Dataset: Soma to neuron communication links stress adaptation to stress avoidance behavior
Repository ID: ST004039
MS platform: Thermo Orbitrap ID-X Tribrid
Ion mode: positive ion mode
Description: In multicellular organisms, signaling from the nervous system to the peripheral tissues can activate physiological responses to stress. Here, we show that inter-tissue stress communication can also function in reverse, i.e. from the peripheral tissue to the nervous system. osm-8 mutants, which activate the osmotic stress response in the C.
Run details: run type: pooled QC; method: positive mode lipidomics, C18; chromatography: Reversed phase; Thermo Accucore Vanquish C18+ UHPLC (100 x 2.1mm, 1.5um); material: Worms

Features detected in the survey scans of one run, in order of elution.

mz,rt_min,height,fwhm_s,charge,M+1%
781.6163,12.64,2.6e5,8,1,56
804.6921,12.64,1.9e5,8,1,57
776.6606,12.64,1.9e5,8,1,40
629.5713,12.64,1.8e5,8,1,48
818.6383,12.66,2.8e5,17,1,46
257.1383,12.66,1.6e5,106,-,-
844.5821,12.69,1.6e6,9,1,54
880.6534,12.69,1.5e6,9,1,57
822.5493,12.71,1.9e5,9,-,-
450.2697,12.71,1.5e5,40,-,-
704.5225,12.74,1.5e6,14,1,46
763.6321,12.76,2.8e5,9,1,53
790.5357,12.76,2.1e5,8,1,52
437.3455,12.76,2.0e5,33,-,-
290.1598,12.81,2.8e5,79,-,-
858.5976,12.81,1.8e5,11,1,55
386.2538,12.81,1.5e5,38,-,-
816.6221,12.84,4.3e5,9,1,42
848.6157,12.84,3.3e5,11,1,59
724.5273,12.84,2.7e5,9,1,38
833.6044,12.84,2.5e5,11,1,68
807.5866,12.84,1.5e5,9,-,-
1460.0691,12.86,4.6e5,8,1,81
752.5199,12.86,4.5e5,11,1,44
832.5824,12.86,3.7e5,12,1,38
868.6535,12.86,3.2e5,9,1,64
406.2799,12.86,1.8e5,30,-,-
306.1911,12.89,2.7e5,38,-,-
464.2853,12.89,2.3e5,33,-,-
1422.0533,12.89,2.3e5,6,1,72
434.2748,12.89,2.1e5,32,-,-
462.3061,12.89,2.0e5,38,-,-
374.2537,12.89,2.0e5,38,1,30
344.2068,12.89,1.8e5,40,-,-
360.2018,12.89,1.8e5,110,-,-
460.3632,12.89,1.6e5,43,-,-
497.5292,12.91,1.0e6,8,1,35
646.5981,12.91,1.0e6,9,1,45
436.3421,12.91,7.9e5,29,-,-
651.5535,12.91,6.9e5,8,1,40
629.5716,12.91,4.5e5,8,1,46
674.6294,12.91,4.5e5,8,1,48
346.2224,12.91,4.4e5,38,-,-
364.2330,12.91,4.2e5,35,-,-
390.2486,12.91,4.1e5,35,1,18
461.5081,12.91,4.0e5,8,1,42
770.6053,12.91,3.7e5,9,1,44
420.2592,12.91,3.7e5,36,1,20
404.2643,12.91,3.5e5,36,1,23
408.2592,12.91,3.4e5,27,-,-
413.2662,12.91,3.0e5,29,1,27
332.2068,12.91,2.7e5,36,-,-
352.2330,12.91,2.5e5,23,-,-
418.2435,12.91,2.4e5,108,-,-
360.2381,12.91,2.3e5,38,1,24
348.2381,12.91,2.2e5,30,-,-
348.2017,12.91,2.1e5,47,-,-
418.2799,12.91,1.8e5,36,-,-
422.2748,12.91,1.6e5,30,-,-
378.2486,12.91,1.6e5,30,-,-
448.2542,12.91,1.6e5,43,-,-
318.2275,12.91,1.5e5,27,-,-
754.5381,12.94,1.4e6,9,1,49
406.2435,12.94,4.2e5,36,-,-
350.2174,12.94,3.3e5,35,-,-
448.2905,12.94,3.1e5,36,1,27
334.2225,12.94,3.0e5,38,-,-
392.2644,12.94,2.7e5,30,-,-
1034.7977,12.94,2.5e5,9,1,62
388.2694,12.94,2.5e5,27,-,-
432.2955,12.94,2.1e5,33,1,26
290.1962,12.94,1.8e5,32,-,-
632.5249,12.94,1.8e5,8,1,38
478.3890,12.94,1.7e5,27,-,-
478.3010,12.94,1.7e5,30,-,-
476.2852,12.94,1.7e5,36,-,-
814.5730,12.94,1.5e5,11,-,-
460.2904,12.94,1.5e5,40,-,-
738.5432,12.96,3.9e5,9,1,52
782.6045,12.96,3.0e5,11,1,41
762.5445,12.96,3.0e5,9,1,47
336.2017,12.96,2.8e5,126,-,-
774.6820,12.96,2.2e5,8,1,49
402.2486,12.96,2.0e5,41,-,-
358.2224,12.96,1.5e5,41,-,-
761.6160,12.99,1.6e6,11,1,48
302.1962,12.99,2.6e5,43,-,-
803.5917,12.99,1.9e5,12,1,53
734.5692,13.02,1.5e6,9,1,43
726.5048,13.04,1.9e5,11,1,59
885.7051,13.04,1.6e5,9,-,-
538.5193,13.04,1.5e5,9,-,-
782.5665,13.07,9.9e5,17,1,54
818.6377,13.07,9.0e5,9,1,52
1464.0995,13.07,3.7e5,8,1,70
798.5607,13.07,2.6e5,8,1,53
1434.0525,13.07,2.3e5,8,1,110
798.5372,13.07,1.5e5,14,1,64
1490.1153,13.09,1.0e6,8,1,102
682.5403,13.09,7.1e5,17,1,47
